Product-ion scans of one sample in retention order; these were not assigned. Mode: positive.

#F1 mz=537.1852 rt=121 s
(337.103) 9999; (338.104) 1498; (223.092) 1271; (226.111) 1140; (138.984) 1042; (298.087) 912; (355.069) 912; (270.954) 879; (241.003) 847; (321.116) 847; (382.058) 814; (123.043) 782; (208.098) 749; (311.136) 749; (106.027) 716; (339.105) 716; (521.546) 716; (160.987) 684

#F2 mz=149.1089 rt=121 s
(105.032) 9999; (131.083) 1779; (106.035) 1412; (137.982) 1288; (111.047) 1227; (123.041) 1227; (131.999) 1166

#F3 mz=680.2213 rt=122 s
(365.133) 9999; (337.102) 6274; (366.136) 2434; (338.105) 950; (367.135) 525; (400.139) 313; (336.111) 293; (337.231) 283; (194.094) 253; (602.018) 253; (185.053) 242; (343.149) 242; (433.021) 242; (105.037) 232; (225.077) 232; (339.108) 232; (219.066) 222; (322.103) 222

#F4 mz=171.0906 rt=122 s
(141.053) 9999; (169.047) 8868; (109.027) 2589; (125.058) 2394; (129.017) 1585; (110.032) 1489; (126.059) 1359; (153.087) 1359; (126.030) 1327; (142.059) 1295; (109.060) 1165; (111.038) 1165; (169.090) 971; (152.042) 939; (124.058) 874; (127.075) 874; (137.094) 874; (168.046) 841

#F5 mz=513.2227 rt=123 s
(365.133) 9999; (366.135) 1313; (171.093) 1180; (321.108) 1045; (295.129) 992; (367.141) 911; (296.137) 804; (379.091) 670; (355.096) 643; (147.043) 617; (313.086) 617; (368.142) 617; (371.124) 617; (454.171) 617; (266.993) 590; (329.972) 590; (146.990) 563; (321.162) 563

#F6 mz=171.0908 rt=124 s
(169.047) 9999; (141.052) 5806; (126.030) 1954; (125.056) 1275; (109.025) 1190; (139.038) 1076; (142.053) 1019; (159.042) 878; (114.042) 821; (111.081) 793; (105.065) 737; (113.085) 737; (132.879) 737; (151.044) 737; (161.050) 737; (165.082) 708; (95.082) 680; (112.020) 680

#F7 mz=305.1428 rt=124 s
(137.056) 9999; (138.060) 3729; (122.035) 2249; (285.273) 2072; (152.061) 1894; (289.124) 1597; (179.103) 1538; (196.055) 1538; (220.000) 1538; (94.038) 1479; (164.108) 1479; (113.059) 1420; (197.061) 1420; (133.097) 1361; (153.068) 1361; (216.005) 1361; (238.014) 1302; (155.121) 1242

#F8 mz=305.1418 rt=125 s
(137.058) 9999; (122.035) 1949; (94.040) 1866; (138.061) 1254; (285.273) 1142; (123.040) 947; (181.053) 780; (241.087) 780; (121.064) 752; (154.072) 696; (166.075) 696; (193.964) 696; (197.057) 668; (236.053) 668; (134.961) 641; (155.032) 641; (275.021) 613; (146.073) 585

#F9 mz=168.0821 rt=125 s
(149.115) 9999; (131.106) 1293; (141.051) 1247; (111.006) 1178; (117.088) 1178; (109.064) 924; (150.120) 924; (125.984) 762; (151.080) 693; (166.025) 669; (139.071) 623; (158.027) 623; (125.059) 601; (126.059) 577; (166.143) 577; (109.027) 554; (97.028) 531; (113.061) 531

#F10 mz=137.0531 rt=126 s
(122.034) 9999; (112.045) 8145; (121.050) 7402; (94.039) 3578; (107.045) 3084; (135.081) 3084; (95.041) 2715; (94.904) 2592; (96.997) 2592; (102.968) 2592; (119.034) 2469; (135.039) 2345

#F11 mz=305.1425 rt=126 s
(137.058) 9999; (122.034) 2802; (169.063) 1154; (94.041) 1099; (138.063) 1099; (241.083) 1099; (273.119) 989; (285.271) 962; (105.031) 824; (210.070) 769; (140.064) 742; (167.050) 714; (222.099) 714; (139.065) 687; (175.071) 687; (114.983) 659; (179.002) 659; (179.075) 659

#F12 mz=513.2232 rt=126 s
(365.134) 9999; (366.136) 2468; (367.136) 1067; (171.097) 732; (225.060) 565; (255.060) 523; (270.984) 523; (273.099) 502; (322.135) 502; (380.075) 502; (483.347) 502; (212.977) 481; (345.119) 460; (369.116) 460; (446.849) 460; (164.085) 439; (238.961) 439; (356.097) 439

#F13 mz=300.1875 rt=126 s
(137.058) 9999; (177.087) 5825; (257.246) 3105; (283.171) 2583; (122.033) 2170; (94.038) 1867; (105.034) 1621; (178.091) 1456; (171.098) 796; (212.033) 742; (133.085) 687; (197.055) 687; (219.028) 687; (110.978) 659; (165.092) 659; (258.061) 659; (169.068) 632; (175.053) 632

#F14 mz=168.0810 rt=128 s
(149.116) 9999; (131.104) 2007; (117.089) 1910; (112.043) 1592; (150.115) 1210; (159.078) 1019; (141.068) 892; (166.118) 892; (152.032) 860; (126.967) 796; (132.059) 796; (151.124) 796; (158.958) 796; (120.019) 764; (140.029) 764; (154.036) 764; (163.022) 764; (93.071) 732

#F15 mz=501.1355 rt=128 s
(137.059) 9999; (185.076) 6569; (197.011) 5571; (326.036) 3857; (181.069) 3714; (215.024) 3570; (105.069) 3428; (138.061) 3285; (433.071) 3285; (297.031) 3143; (318.123) 3143; (333.132) 3143; (408.245) 3143; (454.069) 3143; (242.041) 2999; (275.087) 2999; (183.973) 2857; (201.041) 2857

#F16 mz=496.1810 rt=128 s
(185.079) 9999; (347.129) 2326; (153.055) 2043; (125.057) 2013; (186.084) 1415; (154.060) 1132; (170.054) 1037; (317.118) 1037; (171.095) 944; (251.086) 881; (243.075) 849; (123.039) 755; (139.037) 755; (161.083) 755; (204.074) 755; (333.111) 755; (201.010) 723; (222.081) 723

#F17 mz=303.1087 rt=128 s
(137.058) 9999; (138.059) 2507; (94.038) 1227; (241.085) 1120; (122.033) 1067; (273.109) 1067; (153.069) 933; (177.089) 906; (121.104) 746; (200.973) 746; (274.107) 720; (178.093) 693; (281.031) 666; (185.091) 640; (289.094) 640; (289.923) 640; (139.061) 613; (152.061) 613

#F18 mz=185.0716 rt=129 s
(153.053) 9999; (125.059) 3191; (154.060) 2783; (97.966) 1885; (110.035) 1349; (183.098) 1263; (141.049) 771; (167.107) 771; (123.008) 728; (165.046) 643; (111.040) 621; (141.095) 578; (112.043) 557; (155.064) 557; (94.038) 535; (109.093) 535; (121.104) 535; (169.060) 535

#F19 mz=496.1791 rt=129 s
(185.079) 9999; (153.053) 3281; (347.129) 1759; (186.079) 1654; (281.099) 1654; (125.059) 1155; (154.059) 1050; (145.047) 787; (351.113) 735; (178.999) 709; (181.046) 682; (285.277) 682; (303.092) 682; (451.809) 682; (459.478) 682; (110.038) 656; (142.026) 656; (204.074) 656

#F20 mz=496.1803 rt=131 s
(185.078) 9999; (347.132) 2212; (154.060) 1682; (153.052) 1221; (281.099) 1198; (337.100) 1106; (251.089) 1060; (163.055) 1014; (139.036) 945; (186.084) 898; (167.068) 853; (321.073) 784; (227.095) 760; (453.137) 668; (251.123) 645; (318.149) 645; (294.105) 622; (417.138) 622

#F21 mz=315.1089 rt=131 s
(149.058) 9999; (105.031) 3510; (177.088) 2269; (150.062) 1815; (178.090) 983; (313.156) 756; (263.086) 742; (281.099) 666; (197.079) 651; (209.086) 605; (251.085) 514; (149.091) 484; (243.047) 439; (207.096) 424; (127.076) 408; (159.041) 408; (187.174) 393; (193.140) 393

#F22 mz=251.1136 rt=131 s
(234.072) 9999; (217.105) 9066; (222.042) 8139; (137.059) 7441; (105.032) 6279; (153.073) 6044; (249.038) 6044; (119.082) 5815; (151.097) 5815; (177.092) 5815; (213.056) 5580; (99.041) 5346; (138.053) 5346; (144.994) 5346; (210.065) 5346; (223.080) 5346; (95.084) 5117; (205.078) 5117

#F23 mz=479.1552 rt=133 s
(209.079) 9999; (227.089) 7944; (281.100) 7480; (185.077) 7070; (251.089) 5371; (194.056) 3835; (299.109) 3205; (179.030) 3122; (197.077) 2849; (182.055) 2739; (263.089) 2575; (311.108) 2246; (282.104) 1918; (166.058) 1753; (136.049) 1616; (317.116) 1561; (167.068) 1506; (251.123) 1506

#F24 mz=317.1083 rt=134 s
(149.057) 9999; (209.079) 3247; (197.079) 2773; (194.055) 2666; (263.089) 2507; (177.090) 2317; (281.100) 1927; (105.032) 1727; (227.089) 1545; (251.088) 1213; (150.061) 1121; (221.075) 1038; (235.094) 905; (167.069) 756; (185.079) 689; (195.061) 656; (182.055) 640; (253.101) 581

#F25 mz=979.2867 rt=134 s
(501.156) 9999; (502.160) 2522; (498.149) 1072; (185.079) 744; (503.161) 551; (737.231) 531; (499.158) 522; (186.081) 444; (317.122) 444; (737.732) 425; (317.083) 319; (209.075) 290; (287.035) 271; (311.056) 271; (260.009) 251; (626.114) 242; (222.078) 232; (347.134) 232

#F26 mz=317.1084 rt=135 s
(149.058) 9999; (209.078) 5239; (194.056) 3513; (177.089) 3420; (227.089) 3352; (197.079) 3203; (105.032) 2610; (281.099) 2483; (263.087) 2380; (150.063) 1705; (219.096) 1407; (182.053) 1316; (251.087) 1236; (167.068) 1087; (264.093) 1075; (235.095) 938; (221.078) 835; (185.078) 721

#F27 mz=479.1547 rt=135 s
(281.100) 9999; (209.078) 6645; (227.089) 6386; (185.079) 4082; (251.090) 3674; (311.112) 3091; (299.110) 2362; (167.069) 2099; (317.118) 2099; (197.078) 2041; (133.048) 1808; (115.036) 1661; (194.057) 1632; (263.086) 1632; (182.054) 1604; (186.083) 1399; (205.052) 1283; (169.048) 1224

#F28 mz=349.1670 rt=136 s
(211.073) 9999; (253.083) 6191; (275.106) 5937; (185.078) 4646; (293.116) 2839; (125.059) 2710; (294.124) 2710; (105.034) 2387; (186.085) 2387; (202.077) 2387; (251.100) 2387; (309.155) 2387; (215.082) 2323; (173.095) 2258; (212.073) 2258; (311.126) 2064; (312.124) 1871; (182.066) 1806

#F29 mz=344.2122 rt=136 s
(163.073) 9999; (105.032) 4819; (327.199) 3620; (164.077) 2394; (133.083) 2121; (106.036) 1106; (328.199) 985; (275.106) 939; (211.071) 879; (225.085) 803; (177.110) 742; (181.064) 666; (139.078) 637; (221.137) 561; (194.069) 500; (185.076) 439; (311.123) 409; (122.035) 379

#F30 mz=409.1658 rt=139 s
(347.112) 9999; (407.183) 9543; (133.090) 7271; (183.097) 6360; (105.034) 5908; (167.104) 5908; (232.069) 5680; (300.081) 5680; (315.003) 5680; (167.068) 5227; (183.062) 5227; (219.101) 5000; (239.084) 5000; (265.108) 5000; (359.055) 5000; (407.081) 5000; (193.120) 4772; (309.032) 4772

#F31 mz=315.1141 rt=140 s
(149.057) 9999; (105.032) 4502; (177.090) 2093; (150.061) 1910; (313.158) 1661; (178.091) 615; (95.047) 432; (137.062) 432; (103.071) 399; (106.038) 382; (126.088) 382; (169.111) 382; (183.038) 382; (205.124) 382; (218.034) 382; (303.064) 366; (171.934) 349; (257.068) 349

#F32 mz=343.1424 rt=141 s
(163.073) 9999; (105.032) 6327; (164.076) 1950; (106.037) 732; (341.190) 449; (207.087) 424; (341.153) 359; (115.051) 321; (275.097) 295; (125.063) 282; (152.068) 282; (296.021) 282; (162.923) 270; (249.079) 270; (266.009) 270; (325.193) 270; (101.936) 257; (193.048) 257

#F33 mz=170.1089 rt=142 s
(152.104) 9999; (123.079) 1278; (153.108) 1278; (151.074) 1136; (111.042) 1080; (95.082) 795; (134.096) 795; (107.084) 682; (141.052) 682; (160.050) 654; (127.099) 625; (132.000) 625; (133.057) 625; (116.060) 597; (155.067) 597; (124.042) 568; (127.947) 568; (152.965) 568

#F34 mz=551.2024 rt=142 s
(365.133) 9999; (366.139) 2444; (337.101) 1990; (526.985) 1511; (241.014) 957; (241.136) 756; (372.126) 705; (281.108) 680; (537.494) 680; (115.955) 655; (207.134) 655; (235.068) 655; (469.965) 604; (518.476) 604; (452.139) 579; (219.087) 554; (470.992) 554; (538.481) 554

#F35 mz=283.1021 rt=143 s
(281.137) 9999; (265.141) 7402; (261.058) 3400; (213.072) 2600; (111.083) 2400; (91.052) 2300; (198.056) 2300; (281.101) 2300; (123.081) 2200; (179.111) 2200; (201.179) 2200; (207.090) 2200; (191.098) 2100; (216.002) 2100; (105.031) 2000; (119.043) 2000; (125.134) 2000; (197.119) 2000

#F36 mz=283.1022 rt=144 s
(281.134) 9999; (135.116) 3611; (259.021) 3443; (193.079) 3107; (265.135) 3107; (267.197) 2856; (190.071) 2688; (107.074) 2521; (149.136) 2436; (200.987) 2436; (141.089) 2185; (209.115) 2185; (222.081) 2185; (123.116) 2100; (185.050) 2100; (226.063) 2100; (264.123) 2100; (160.985) 2017

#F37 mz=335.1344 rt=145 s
(150.061) 9999; (149.059) 8157; (317.140) 4806; (265.108) 1942; (333.145) 1845; (97.028) 1748; (246.097) 1456; (278.192) 1456; (237.136) 1310; (174.067) 1262; (252.078) 1262; (266.025) 1262; (290.042) 1262; (180.968) 1214; (331.214) 1214; (192.102) 1165; (107.082) 1116; (216.955) 1116

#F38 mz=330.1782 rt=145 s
(149.058) 9999; (189.091) 3684; (277.145) 2754; (105.032) 1084; (311.128) 895; (190.091) 826; (278.147) 637; (103.021) 602; (279.144) 602; (295.155) 585; (147.045) 551; (296.152) 533; (184.075) 516; (186.069) 482; (172.986) 447; (101.004) 430; (306.988) 430; (111.116) 413

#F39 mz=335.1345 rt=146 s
(149.059) 9999; (150.061) 8473; (151.060) 4957; (168.985) 3199; (225.018) 2399; (228.121) 2399; (201.114) 2239; (193.133) 2159; (202.071) 2159; (239.050) 2079; (100.074) 1920; (197.119) 1920; (105.032) 1840; (299.141) 1840; (106.034) 1759; (166.092) 1759; (314.216) 1759; (317.066) 1759

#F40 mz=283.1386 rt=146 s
(281.130) 9999; (265.133) 8163; (227.077) 6327; (203.078) 5917; (247.137) 5714; (179.095) 5308; (95.049) 5101; (129.055) 5101; (129.126) 4898; (177.020) 4898; (195.095) 4898; (251.085) 4898; (267.148) 4898; (136.120) 4695; (167.101) 4695; (186.134) 4695; (266.142) 4695; (122.033) 4492

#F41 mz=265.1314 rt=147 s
(193.082) 9999; (111.042) 8302; (189.087) 6036; (129.067) 5472; (159.114) 5376; (153.072) 5096; (128.062) 4908; (159.081) 4623; (187.107) 4623; (242.078) 4339; (211.108) 4151; (171.080) 3963; (158.994) 3869; (247.135) 3869; (165.086) 3585; (116.060) 3490; (175.074) 3396; (196.082) 3208

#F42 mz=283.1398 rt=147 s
(281.132) 9999; (265.138) 4396; (251.083) 3561; (153.124) 1989; (227.077) 1623; (155.106) 1518; (121.110) 1413; (259.067) 1413; (181.088) 1309; (197.010) 1309; (252.080) 1309; (268.074) 1309; (111.044) 1257; (205.115) 1257; (157.118) 1204; (177.145) 1204; (145.044) 1152; (150.062) 1152

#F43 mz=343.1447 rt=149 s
(163.073) 9999; (105.031) 4938; (106.035) 1846; (164.076) 1017; (107.046) 624; (341.125) 516; (227.173) 380; (149.092) 366; (341.027) 366; (286.931) 353; (239.099) 339; (341.260) 339; (171.103) 312; (203.064) 312; (211.060) 312; (225.107) 312; (289.136) 312; (297.003) 312

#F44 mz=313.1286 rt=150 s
(149.058) 9999; (105.032) 5820; (177.086) 2568; (261.103) 1313; (271.013) 1015; (99.066) 955; (150.059) 895; (266.902) 746; (212.136) 716; (208.101) 687; (275.167) 687; (223.107) 657; (245.991) 657; (268.056) 657; (271.295) 657; (123.043) 627; (269.082) 627; (295.087) 627

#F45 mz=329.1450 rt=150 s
(149.058) 9999; (107.047) 2171; (105.031) 1957; (327.079) 1529; (286.276) 1254; (149.095) 1223; (233.078) 1193; (283.125) 1070; (217.105) 826; (117.068) 795; (135.042) 795; (183.087) 795; (119.047) 765; (173.058) 765; (173.092) 765; (203.062) 765; (173.960) 734; (271.151) 734

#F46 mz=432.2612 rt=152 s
(415.250) 9999; (177.109) 1697; (416.255) 1571; (133.082) 1285; (221.134) 1161; (327.202) 893; (371.222) 839; (283.173) 714; (309.180) 571; (303.078) 482; (373.045) 446; (329.098) 428; (368.200) 428; (123.043) 411; (164.075) 411; (223.161) 411; (288.979) 411; (354.212) 411

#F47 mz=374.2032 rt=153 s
(321.170) 9999; (233.117) 4030; (145.065) 3833; (189.093) 2666; (147.045) 2578; (322.170) 1872; (191.066) 1322; (234.121) 1300; (103.017) 1211; (190.096) 1211; (101.005) 1123; (323.173) 1123; (149.058) 1101; (235.098) 815; (101.021) 793; (101.040) 793; (339.176) 771; (236.105) 705

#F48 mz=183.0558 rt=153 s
(123.042) 9999; (155.068) 6025; (140.044) 3003; (95.047) 2054; (156.073) 911; (173.075) 581; (110.036) 543; (96.970) 504; (125.018) 504; (125.051) 504; (155.095) 504; (137.095) 485; (108.014) 465; (141.042) 465; (113.962) 446; (123.081) 446; (97.967) 426; (130.999) 426

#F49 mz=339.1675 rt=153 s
(337.102) 9999; (145.067) 1086; (105.032) 724; (163.073) 406; (99.026) 329; (268.857) 307; (147.044) 296; (319.160) 296; (117.006) 285; (151.072) 285; (243.007) 285; (323.096) 285; (213.125) 274; (234.090) 274; (337.235) 263; (102.045) 253; (240.238) 253; (161.093) 242

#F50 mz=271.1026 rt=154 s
(255.019) 9999; (229.212) 9319; (253.107) 9319; (212.083) 7954; (202.105) 6589; (248.026) 5909; (247.056) 5682; (249.063) 5682; (168.058) 5455; (184.129) 5455; (143.066) 5226; (125.096) 5000; (269.100) 5000; (122.033) 4773; (152.059) 4773; (103.053) 4546; (105.030) 4546; (123.006) 4546

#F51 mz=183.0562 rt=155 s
(123.042) 9999; (155.068) 4191; (140.045) 2832; (153.051) 1615; (95.047) 1372; (124.046) 929; (125.022) 763; (170.057) 675; (154.060) 531; (97.028) 476; (181.048) 476; (156.076) 442; (155.107) 376; (172.088) 321; (155.032) 310; (123.079) 299; (137.095) 299; (111.975) 288

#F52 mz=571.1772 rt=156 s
(181.048) 9999; (343.101) 3034; (319.118) 1808; (182.051) 1559; (199.060) 1542; (337.108) 1542; (283.080) 1161; (167.067) 929; (365.131) 713; (535.176) 680; (193.083) 663; (239.082) 663; (553.183) 663; (241.072) 647; (295.114) 647; (344.102) 647; (140.047) 580; (153.054) 580

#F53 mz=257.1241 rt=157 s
(195.099) 9999; (216.101) 9088; (181.044) 8790; (223.137) 8790; (199.094) 8486; (219.163) 8486; (105.030) 8183; (168.066) 8183; (211.199) 8183; (192.105) 7879; (139.106) 7271; (182.060) 7271; (121.097) 6968; (131.081) 6968; (145.118) 6968; (161.124) 6664; (178.101) 6664; (219.206) 6664

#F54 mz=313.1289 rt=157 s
(149.057) 9999; (105.032) 3642; (177.086) 1250; (259.110) 1178; (277.121) 1071; (311.139) 928; (279.144) 893; (211.082) 839; (150.061) 679; (202.081) 589; (243.109) 571; (129.069) 554; (249.124) 554; (218.074) 518; (253.121) 518; (151.041) 446; (212.046) 446; (239.084) 446

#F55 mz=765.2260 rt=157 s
(265.104) 9999; (440.143) 6154; (559.184) 5770; (402.168) 5641; (309.081) 4104; (276.087) 3975; (307.071) 3462; (120.084) 3333; (256.969) 3333; (762.235) 3333; (203.077) 3206; (235.094) 3206; (587.196) 3206; (167.070) 3077; (193.048) 3077; (217.081) 3077; (185.040) 2950; (231.100) 2950

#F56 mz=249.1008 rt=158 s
(115.052) 9999; (141.067) 9031; (204.074) 7612; (189.090) 7314; (231.099) 6266; (159.080) 6193; (129.069) 6120; (187.075) 6044; (128.059) 5971; (116.057) 4850; (157.063) 4850; (144.054) 4701; (161.056) 4628; (145.063) 4479; (173.055) 4028; (219.100) 4028; (131.082) 3955; (221.114) 3806

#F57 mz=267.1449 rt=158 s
(249.110) 9999; (250.113) 2145; (115.053) 1313; (265.138) 632; (129.068) 626; (116.062) 600; (128.061) 550; (221.112) 513; (187.074) 406; (142.075) 400; (231.096) 394; (157.062) 375; (204.077) 356; (131.048) 344; (251.117) 344; (159.076) 338; (189.086) 319; (160.051) 275

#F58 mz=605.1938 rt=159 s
(365.130) 9999; (603.216) 6419; (602.716) 5522; (267.153) 5297; (265.137) 4477; (602.210) 4477; (249.109) 3582; (250.114) 3284; (267.114) 2761; (296.086) 2612; (443.167) 2313; (374.136) 2089; (602.799) 2089; (103.053) 1941; (523.668) 1865; (162.051) 1716; (203.053) 1716; (341.149) 1716

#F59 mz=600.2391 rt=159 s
(249.110) 9999; (267.119) 5302; (250.113) 2153; (268.121) 1305; (159.079) 998; (251.123) 990; (204.077) 900; (187.074) 622; (219.098) 570; (189.087) 495; (98.973) 458; (161.094) 420; (221.113) 368; (143.080) 337; (167.069) 337; (231.100) 337; (237.113) 337; (522.187) 330

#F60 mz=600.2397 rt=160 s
(249.109) 9999; (267.119) 8280; (251.121) 2311; (250.115) 1432; (187.074) 1084; (268.120) 1084; (157.062) 1022; (231.099) 1022; (159.075) 961; (221.112) 940; (283.154) 900; (365.133) 859; (201.089) 613; (364.155) 552; (563.163) 552; (188.077) 532; (210.030) 532; (363.124) 532

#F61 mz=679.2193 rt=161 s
(365.133) 9999; (337.101) 5576; (366.137) 2330; (338.108) 2284; (367.137) 468; (271.109) 363; (247.929) 293; (440.171) 293; (313.100) 281; (610.059) 281; (133.009) 269; (378.997) 269; (122.033) 258; (197.086) 258; (267.132) 258; (339.125) 258; (487.583) 258; (651.569) 258

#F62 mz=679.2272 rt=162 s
(365.133) 9999; (337.102) 5771; (366.138) 1996; (338.107) 1094; (367.139) 696; (339.105) 353; (220.029) 296; (556.835) 285; (209.098) 274; (307.155) 274; (425.438) 274; (163.070) 262; (315.070) 262; (401.094) 262; (186.082) 251; (201.049) 251; (275.080) 251; (297.133) 251

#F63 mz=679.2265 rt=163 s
(365.133) 9999; (337.103) 4677; (366.136) 2483; (338.107) 920; (339.109) 488; (367.142) 377; (389.117) 355; (161.023) 344; (237.004) 310; (378.116) 310; (206.099) 299; (225.071) 288; (390.124) 288; (454.111) 288; (461.124) 288; (367.214) 277; (398.184) 277; (189.036) 266

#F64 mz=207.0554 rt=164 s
(175.038) 9999; (147.042) 4333; (119.048) 4226; (192.040) 2006; (176.039) 1562; (149.021) 1208; (151.111) 1083; (193.040) 781; (105.032) 764; (119.082) 764; (157.038) 764; (145.027) 728; (150.023) 728; (158.031) 657; (191.100) 657; (118.040) 586; (173.054) 497; (148.050) 479

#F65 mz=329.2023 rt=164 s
(149.057) 9999; (105.030) 1559; (137.056) 1177; (295.134) 882; (221.971) 823; (153.073) 794; (169.055) 794; (213.119) 765; (275.195) 765; (119.015) 735; (192.077) 735; (203.030) 735; (266.081) 735; (299.063) 735; (119.049) 706; (155.107) 706; (167.078) 706; (223.039) 706

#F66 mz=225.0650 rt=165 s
(207.063) 9999; (175.037) 3059; (208.065) 1122; (192.039) 1013; (119.048) 922; (147.043) 782; (149.021) 516; (135.042) 400; (176.040) 370; (121.025) 358; (107.047) 279; (149.059) 279; (209.068) 279; (148.049) 273; (191.139) 261; (118.042) 249; (122.034) 237; (104.028) 224

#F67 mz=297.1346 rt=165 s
(279.136) 9999; (177.087) 5239; (261.125) 5024; (237.088) 4182; (257.244) 3462; (223.074) 2885; (251.141) 2235; (239.102) 2140; (280.137) 1922; (251.102) 1827; (233.095) 1778; (218.070) 1755; (165.067) 1659; (238.092) 1659; (178.077) 1587; (105.031) 1515; (191.084) 1515; (220.080) 1418

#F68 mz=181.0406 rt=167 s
(171.063) 9999; (153.052) 9626; (123.006) 6230; (125.058) 4151; (142.024) 4058; (95.012) 3870; (97.964) 3870; (138.085) 2737; (137.085) 2642; (172.068) 2642; (105.069) 2549; (123.076) 2549; (108.018) 2359; (91.049) 2264; (150.048) 2264; (131.970) 2170; (154.056) 2170; (98.975) 2076

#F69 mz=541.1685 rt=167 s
(181.047) 9999; (331.151) 6191; (343.100) 5634; (498.494) 3452; (199.056) 3332; (123.041) 2142; (138.034) 1786; (140.046) 1786; (507.493) 1548; (241.068) 1349; (135.081) 1111; (165.090) 1111; (289.103) 1111; (442.485) 1111; (509.990) 1111; (110.044) 1071; (163.040) 1071; (266.108) 1031

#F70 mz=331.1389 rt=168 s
(149.058) 9999; (105.031) 2160; (150.062) 1789; (287.121) 1276; (151.073) 1111; (169.061) 864; (210.053) 864; (190.074) 761; (313.144) 741; (285.110) 720; (122.035) 638; (199.070) 617; (153.069) 576; (259.054) 576; (221.098) 555; (123.007) 535; (151.098) 535; (253.156) 535

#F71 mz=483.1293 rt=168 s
(181.047) 9999; (182.051) 1774; (231.062) 1659; (325.083) 1461; (152.041) 985; (199.057) 969; (283.080) 837; (249.070) 771; (481.240) 690; (203.073) 640; (110.034) 624; (137.054) 525; (138.030) 509; (337.104) 509; (344.112) 509; (175.092) 493; (178.051) 493; (242.069) 493

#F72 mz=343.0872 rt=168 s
(163.073) 9999; (181.048) 6376; (105.032) 2588; (325.091) 1184; (164.077) 972; (199.057) 684; (182.051) 582; (145.049) 472; (341.193) 438; (153.054) 431; (106.034) 370; (326.090) 308; (99.040) 294; (109.025) 294; (97.026) 267; (127.034) 267; (123.004) 246; (140.044) 240

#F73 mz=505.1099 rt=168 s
(209.153) 9999; (191.142) 5822; (133.100) 4865; (210.156) 4084; (135.081) 3997; (502.102) 3303; (372.208) 3130; (119.084) 2521; (277.082) 2433; (343.072) 2433; (139.075) 2346; (137.092) 2260; (244.105) 2260; (109.101) 2173; (412.138) 2173; (420.152) 2173; (164.944) 2086; (211.166) 2086

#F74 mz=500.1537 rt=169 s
(209.153) 9999; (191.141) 6699; (181.048) 3930; (137.096) 2610; (133.099) 2264; (167.069) 1792; (343.100) 1636; (138.095) 1415; (182.048) 1415; (199.058) 1289; (371.209) 1132; (496.770) 944; (221.060) 881; (209.078) 849; (354.040) 849; (337.110) 818; (153.058) 786; (158.112) 786

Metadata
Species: Homo sapiens
Instrument: maXis
Preparation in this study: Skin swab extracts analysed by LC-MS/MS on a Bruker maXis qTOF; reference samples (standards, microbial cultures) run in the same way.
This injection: material: skin swab
Title: Topobiographical molecular analysis of human skin
Repository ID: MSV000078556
